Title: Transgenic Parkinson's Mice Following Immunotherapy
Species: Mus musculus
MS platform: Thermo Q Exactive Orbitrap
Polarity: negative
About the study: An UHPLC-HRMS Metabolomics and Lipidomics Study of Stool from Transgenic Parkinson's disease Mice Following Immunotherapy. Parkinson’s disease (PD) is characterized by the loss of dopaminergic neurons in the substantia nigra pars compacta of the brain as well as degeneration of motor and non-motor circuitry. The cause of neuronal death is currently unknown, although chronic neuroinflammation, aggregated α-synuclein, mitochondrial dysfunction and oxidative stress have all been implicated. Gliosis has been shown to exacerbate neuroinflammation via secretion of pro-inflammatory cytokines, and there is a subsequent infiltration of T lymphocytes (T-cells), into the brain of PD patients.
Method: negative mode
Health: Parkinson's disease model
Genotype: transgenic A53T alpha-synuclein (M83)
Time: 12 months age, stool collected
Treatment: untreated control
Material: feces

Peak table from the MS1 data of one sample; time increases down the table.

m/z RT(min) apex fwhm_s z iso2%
248.990 3.96 1.8e4 8 - -
604.119 3.97 1.6e4 6 - -
589.826 3.98 1.5e4 27 - -
650.925 4.01 1.8e4 321 - -
567.902 4.02 1.4e4 11 - -
248.909 4.02 1.4e4 3 - -
420.905 4.03 1.3e4 50 - -
248.921 4.03 4.5e4 7 - -
384.860 4.03 3.2e4 7 - -
212.878 4.03 1.5e4 5 - -
852.815 4.03 1.5e4 7 - -
249.003 4.04 4.7e4 4 - -
385.017 4.04 3.2e4 8 - -
1110.737 4.04 2.0e4 114 - -
212.945 4.04 1.8e4 4 - -
521.040 4.04 1.6e4 3 - -
227.015 4.04 1.3e4 3 - -
924.823 4.05 3.7e4 261 - -
248.918 4.05 4.4e4 6 - -
249.000 4.07 2.9e4 4 - -
385.011 4.07 2.0e4 4 - -
378.893 4.07 1.6e4 6 - -
249.007 4.08 2.1e4 8 - -
384.999 4.08 1.4e4 3 - -
871.820 4.09 1.5e4 19 - -
428.317 4.09 2.6e4 8 - -
974.762 4.09 2.2e4 140 - -
1246.710 4.10 1.5e4 67 - -
710.824 4.10 1.3e4 15 - -
385.020 4.11 2.1e4 2 - -
520.877 4.11 2.2e4 5 - -
249.012 4.11 2.0e4 5 - -
248.911 4.11 1.6e4 2 - -
248.905 4.11 1.6e4 4 - -
1118.750 4.11 1.3e4 9 - -
696.858 4.13 1.3e4 9 - -
248.916 4.14 3.1e4 8 - -
249.003 4.15 3.7e4 5 - -
838.788 4.15 1.9e4 61 - -
686.839 4.15 1.5e4 58 - -
